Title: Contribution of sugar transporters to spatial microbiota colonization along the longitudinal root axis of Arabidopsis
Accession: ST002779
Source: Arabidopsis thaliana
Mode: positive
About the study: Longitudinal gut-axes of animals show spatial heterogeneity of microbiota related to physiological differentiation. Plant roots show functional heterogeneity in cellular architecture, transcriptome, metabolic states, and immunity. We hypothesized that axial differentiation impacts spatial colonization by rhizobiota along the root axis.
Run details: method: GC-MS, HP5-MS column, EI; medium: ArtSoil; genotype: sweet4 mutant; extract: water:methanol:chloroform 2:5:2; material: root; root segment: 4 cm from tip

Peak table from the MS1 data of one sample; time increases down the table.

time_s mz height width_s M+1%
876 145.0 2.0e3 3 -
876 361.1 1.9e3 2 36
876 375.1 1.4e3 2 -
876 197.0 1.3e3 2 -
876 245.1 9.0e3 2 -
876 204.1 8.8e3 3 -
876 262.1 8.1e3 2 -
876 172.1 8.0e3 2 -
876 190.1 7.6e3 2 -
876 130.0 7.6e3 2 -
876 258.1 7.1e3 2 -
876 72.1 6.9e3 2 -
876 174.1 6.1e3 2 -
876 317.1 5.9e3 2 -
876 116.0 5.5e3 2 -
876 101.0 5.3e3 2 -
876 132.0 5.1e3 2 -
876 99.0 4.9e3 2 -
876 358.1 4.8e3 2 -
876 259.1 4.6e3 2 -
876 89.0 4.3e3 4 -
876 143.0 4.0e3 2 -
876 203.1 3.8e3 2 -
876 115.0 3.7e3 2 -
876 335.1 3.7e3 3 -
876 303.1 3.6e3 2 -
876 246.1 3.5e3 2 -
876 318.1 3.3e3 2 -
876 102.0 3.3e3 3 -
876 158.0 3.3e3 2 -
876 242.1 3.0e3 2 -
876 231.1 3.0e3 3 -
876 186.0 2.7e3 2 -
876 86.0 2.6e3 2 -
876 230.1 2.3e3 2 -
876 135.0 2.3e3 3 -
876 70.0 2.1e3 4 -
876 216.1 2.0e3 3 -
876 200.0 2.0e3 2 -
876 329.1 1.9e3 2 -
876 302.1 1.9e3 2 -
876 315.1 1.9e3 2 -
876 257.0 1.8e3 2 -
876 142.0 1.8e3 3 -
876 118.0 1.8e3 3 -
876 289.1 1.7e3 2 -
876 314.1 1.7e3 2 -
876 155.0 1.6e3 2 -
876 141.0 1.6e3 2 -
876 232.0 1.4e3 3 -
876 185.0 1.3e3 2 -
876 357.1 1.1e4 1 -
876 173.1 1.1e4 2 -
876 356.1 8.9e3 1 -
876 330.2 8.3e3 1 -
876 202.0 6.5e3 2 -
876 215.0 3.0e3 2 -
876 260.1 2.5e3 2 -
876 288.1 2.5e3 2 -
876 228.0 1.5e3 3 -
876 144.0 1.3e3 3 -
876 156.0 1.3e3 3 -
876 175.1 3.3e3 3 -
876 119.0 1.8e3 3 -
876 128.0 1.6e3 6 -
876 198.0 1.5e3 3 -
876 214.0 1.3e3 3 -
876 191.1 7.2e3 3 -
876 84.0 3.8e3 3 -
877 291.1 2.0e3 3 -
877 264.0 1.5e3 2 -
877 277.1 1.1e4 2 -
877 263.1 4.8e3 3 -
877 278.1 3.8e3 3 -
877 554.3 1.9e3 2 36
877 336.1 1.9e3 3 -
877 364.2 7.7e3 2 -
877 114.0 3.4e3 2 -
877 279.1 1.8e3 3 -
878 403.2 2.1e3 2 -
878 520.2 3.1e3 2 33
878 503.3 2.2e3 2 46
879 518.3 9.9e3 2 48
879 428.2 6.5e3 2 45
879 430.2 2.1e3 2 -
879 160.0 3.0e3 2 -
880 303.0 1.7e3 2 -
882 295.1 2.7e3 2 31
882 146.0 2.3e3 2 -
885 171.0 3.4e3 2 -
885 346.1 4.2e3 2 -
885 393.2 3.0e3 2 -
885 107.0 2.4e3 3 -
885 273.1 1.4e3 2 -
885 247.1 1.2e4 2 -
885 302.1 1.1e4 2 -
885 256.1 1.0e4 2 -
885 265.1 9.8e3 2 29
885 390.2 9.5e3 2 37
885 174.1 8.8e3 2 -
885 169.0 8.0e3 2 -
885 260.1 7.7e3 2 -
885 330.1 6.9e3 2 -
885 187.1 6.2e3 2 -
885 87.0 6.1e3 2 -
885 88.0 6.0e3 2 -
885 99.0 5.9e3 2 -
885 448.2 5.8e3 2 -
885 126.0 5.7e3 3 -
885 188.1 5.4e3 2 -
885 84.0 5.3e3 2 -
885 170.0 5.2e3 2 -
885 141.0 5.0e3 2 -
885 200.0 4.9e3 2 -
885 317.1 4.8e3 2 -
885 70.0 4.7e3 2 -
885 85.0 4.5e3 2 -
885 389.1 4.5e3 2 -
885 155.0 4.4e3 2 -
885 359.1 4.3e3 2 -
885 168.0 4.2e3 2 -
885 198.1 4.1e3 2 -
885 286.1 4.0e3 2 28
885 316.1 4.0e3 2 -
885 271.1 3.9e3 2 -
885 97.0 3.7e3 3 -
885 61.0 3.6e3 2 11
885 112.0 3.2e3 2 -
885 254.0 3.0e3 2 -
885 449.2 2.9e3 2 -
885 152.0 2.8e3 2 -
885 111.0 2.6e3 2 -
885 523.2 2.6e3 2 54
885 258.1 2.5e3 2 -
885 347.1 2.5e3 2 -
885 98.0 2.2e3 3 -
885 422.2 2.2e3 2 -
885 379.1 2.1e3 2 -
885 315.1 2.1e3 2 -
885 249.0 2.0e3 2 -
885 450.2 2.0e3 2 37
885 81.0 2.0e3 3 -
885 68.0 1.9e3 2 -
885 255.1 1.8e3 2 -
885 295.1 1.8e3 2 -
885 181.0 1.6e3 2 -
885 199.0 1.5e3 3 -
885 314.0 1.5e3 2 -
885 96.0 1.5e3 4 -
885 284.1 1.5e3 2 -
885 166.0 1.5e3 2 -
885 124.9 1.3e3 3 -
885 332.2 1.1e4 2 -
885 132.0 1.1e4 2 -
885 245.1 1.1e4 2 -
885 268.1 9.7e3 2 -
885 270.1 9.3e3 2 -
885 331.1 8.4e3 2 -
885 345.1 7.7e3 2 -
885 304.1 7.4e3 2 -
885 113.0 7.4e3 2 -
885 228.1 7.3e3 2 -
885 242.1 6.8e3 2 -
885 82.0 6.8e3 2 -
885 214.0 6.5e3 2 -
885 259.1 6.3e3 2 -
885 240.1 6.1e3 2 -
885 334.1 5.7e3 2 -
885 336.1 5.5e3 2 35
885 86.0 5.4e3 2 -
885 261.1 5.3e3 2 -
885 290.1 4.9e3 2 -
885 248.1 4.8e3 2 -
885 151.0 4.7e3 2 -
885 554.3 4.6e3 2 44
885 303.1 4.6e3 2 -
885 196.0 4.1e3 2 -
885 67.0 4.1e3 3 -
885 342.1 3.8e3 2 -
885 350.1 3.5e3 2 -
885 241.1 3.4e3 2 -
885 257.1 3.3e3 2 -
885 433.2 3.3e3 2 -
885 480.2 3.1e3 2 44
885 154.0 3.0e3 2 -
885 360.1 3.0e3 2 32
885 140.0 2.8e3 2 -
885 185.0 2.7e3 2 -
885 180.0 2.6e3 2 -
885 420.2 2.5e3 2 -
885 182.0 2.5e3 2 -
885 272.1 2.5e3 2 -
885 434.2 2.4e3 2 -
885 335.1 2.3e3 2 -
885 288.1 2.2e3 2 -
885 110.0 2.2e3 2 -
885 237.0 2.1e3 2 -
885 351.1 2.0e3 2 -
885 184.0 1.9e3 2 -
885 348.1 1.9e3 2 -
885 421.2 1.8e3 2 -
885 314.1 1.8e3 1 -
885 408.1 1.6e3 2 -
885 289.1 1.6e3 2 -
885 409.2 1.5e3 2 -
885 407.1 1.5e3 2 -
885 138.0 1.4e3 2 -
885 394.1 1.4e3 2 -
885 435.1 1.4e3 2 -
885 153.0 1.4e3 2 -
885 329.1 1.4e3 2 -
885 199.1 1.3e3 2 -
885 333.1 9.5e3 2 -
885 358.1 8.9e3 2 -
885 432.2 4.0e3 2 -
885 71.1 3.9e3 3 -
885 328.1 2.5e3 2 -
885 381.1 2.1e3 2 35
885 139.0 1.8e3 2 -
885 405.1 1.7e3 3 -
888 156.1 3.9e3 2 -
888 317.2 3.3e3 2 -
888 174.1 5.6e3 2 -
888 318.2 1.3e3 3 -
889 273.1 2.2e3 2 -
889 188.0 1.8e3 2 -
889 154.1 2.7e3 2 -
889 303.1 3.5e3 2 -
893 299.2 6.2e3 2 -
893 132.0 3.4e3 4 -
894 293.1 3.6e3 2 -
894 324.1 1.5e3 2 -
894 155.0 1.3e3 3 -
894 243.1 3.4e3 3 -
894 210.0 2.4e3 2 -
894 294.1 1.5e3 2 -
894 154.0 1.3e3 2 -
894 144.0 1.3e3 2 -
894 263.0 1.3e3 2 -
894 230.1 1.2e4 2 -
894 221.0 8.4e3 2 22
894 231.1 7.5e3 2 -
894 177.1 6.9e3 2 -
894 234.1 5.8e3 2 -
894 306.1 5.3e3 2 -
894 186.1 4.5e3 2 -
894 169.0 3.8e3 2 -
894 83.1 3.6e3 2 -
894 245.1 3.6e3 2 -
894 244.1 3.5e3 2 -
894 242.1 3.4e3 2 -
894 273.1 3.4e3 2 -
894 116.1 3.2e3 2 -
894 145.0 3.0e3 3 -
894 236.1 2.8e3 1 -
894 275.1 2.6e3 2 -
894 97.0 2.5e3 3 -
894 365.1 2.5e3 2 -
894 113.0 2.3e3 3 -
894 262.1 2.2e3 2 -
894 270.0 2.1e3 2 -
894 114.0 2.0e3 2 -
894 187.0 2.0e3 2 -
894 96.0 1.8e3 4 -
894 228.0 1.7e3 2 -
894 209.0 1.6e3 2 -
894 464.2 1.5e3 2 -
894 196.0 1.4e3 2 -
894 317.0 1.4e3 2 -
894 364.1 1.4e3 2 -
894 276.1 1.3e3 2 -
894 237.0 1.3e3 2 -
894 82.0 1.3e3 2 -
895 235.1 9.4e3 2 -
895 130.0 8.9e3 2 -
895 190.0 7.8e3 2 -
895 100.0 7.6e3 2 -
895 163.0 7.3e3 2 17
895 214.1 6.5e3 2 -
895 143.0 6.4e3 2 -
895 101.0 6.1e3 2 -
895 175.0 5.0e3 2 21
895 274.1 4.8e3 2 -
895 203.1 4.8e3 2 -
895 376.2 4.8e3 2 39
895 292.1 4.8e3 2 -
895 102.0 4.7e3 2 -
895 337.1 4.2e3 2 33
895 172.1 4.1e3 2 -
895 202.0 4.1e3 3 -
895 300.1 4.0e3 3 25
895 173.0 3.8e3 2 -
895 216.1 3.4e3 2 -
895 246.1 3.4e3 2 -
895 115.0 3.0e3 3 -
895 232.1 2.9e3 2 -
895 247.1 2.9e3 2 -
895 302.1 2.8e3 2 -
895 215.1 2.7e3 2 -
895 269.1 2.6e3 2 -
895 259.0 2.4e3 2 -
895 331.1 2.4e3 2 -
895 332.1 2.4e3 2 -
895 344.1 2.4e3 2 -
895 304.1 2.3e3 2 -
895 347.1 2.3e3 2 35
895 342.1 2.2e3 2 -
895 128.1 2.0e3 3 -
895 178.0 1.9e3 2 -
895 174.0 1.8e3 2 -
895 265.0 1.8e3 2 30
895 333.1 1.8e3 2 -
895 374.1 1.7e3 2 -
895 343.0 1.5e3 2 -
895 182.0 1.3e3 2 -
895 268.1 5.5e3 2 -
895 188.1 2.4e3 2 -
895 142.0 1.8e3 2 -
895 328.0 1.5e3 3 -
895 88.0 1.4e3 2 -
897 280.1 1.3e3 2 -
897 179.0 1.3e3 2 -
898 245.0 1.6e3 2 -
898 299.2 2.0e3 2 -
901 244.0 1.6e3 2 -
901 205.0 3.3e3 3 -
901 319.1 2.7e3 2 -
904 374.1 2.9e3 2 40
905 319.1 1.7e3 3 -
905 160.0 1.4e3 2 -
905 333.1 3.3e3 3 33
906 332.1 4.3e3 2 -
907 191.0 2.3e3 4 -
907 145.0 1.3e3 3 -
908 417.0 3.0e3 2 23
908 265.0 2.5e3 2 -
908 369.0 1.5e3 2 -
908 297.1 1.4e3 2 -
908 384.9 1.3e3 2 -
908 460.9 4.4e3 2 45
908 325.0 3.3e3 2 34
908 191.0 2.3e3 4 -
908 296.0 1.9e3 2 -
908 402.0 1.8e3 1 -
908 533.0 1.7e3 2 -
908 192.9 1.3e3 3 -
908 415.0 8.8e3 2 42
908 505.1 7.0e3 2 36
908 295.1 5.6e3 2 -
908 267.0 5.2e3 2 29
908 326.9 4.4e3 2 36
908 401.0 3.9e3 2 -
908 399.0 2.9e3 2 -
908 475.0 2.8e3 2 43
908 458.9 1.9e3 2 49
908 279.0 1.7e3 2 -
908 462.9 1.4e3 2 33
908 399.9 1.3e3 2 -
908 248.9 1.4e3 2 -
910 204.1 3.6e3 2 -
910 189.0 1.7e3 3 -
910 243.0 1.5e3 2 -
910 361.1 4.6e3 2 38
910 169.0 1.4e3 3 -
910 170.0 1.3e3 2 -
911 129.0 3.0e3 3 -
912 319.1 1.3e3 3 -
919 333.1 2.3e3 2 -
919 292.0 1.9e3 3 -
920 169.0 1.8e3 2 -
920 319.1 2.6e3 3 -
920 305.1 2.6e3 3 -
920 361.1 5.3e3 2 32
920 189.0 4.9e3 2 -
920 243.1 2.3e3 2 -
920 231.0 2.0e3 2 -
920 203.1 1.8e3 3 -
920 332.1 1.6e3 2 -
920 89.0 1.5e3 4 -
920 129.0 6.0e3 2 -
920 221.0 2.0e3 5 -
920 157.0 2.0e3 2 -
920 190.0 1.8e3 2 -
920 143.0 1.7e3 2 -
920 271.0 1.4e3 2 -
920 170.0 1.3e3 2 -
923 291.1 2.0e3 2 -
926 161.1 2.4e3 2 19
926 203.1 1.8e3 2 -
926 161.0 2.4e3 2 19
926 201.1 2.2e3 5 -
926 193.0 1.3e3 3 -
926 237.1 5.7e3 2 23
926 333.1 3.1e3 2 27
926 348.2 2.9e3 2 31
926 423.2 1.8e3 2 -
926 263.1 1.5e3 2 -
926 277.1 1.5e3 1 -
926 279.1 1.4e3 2 29
927 175.1 2.9e3 3 21
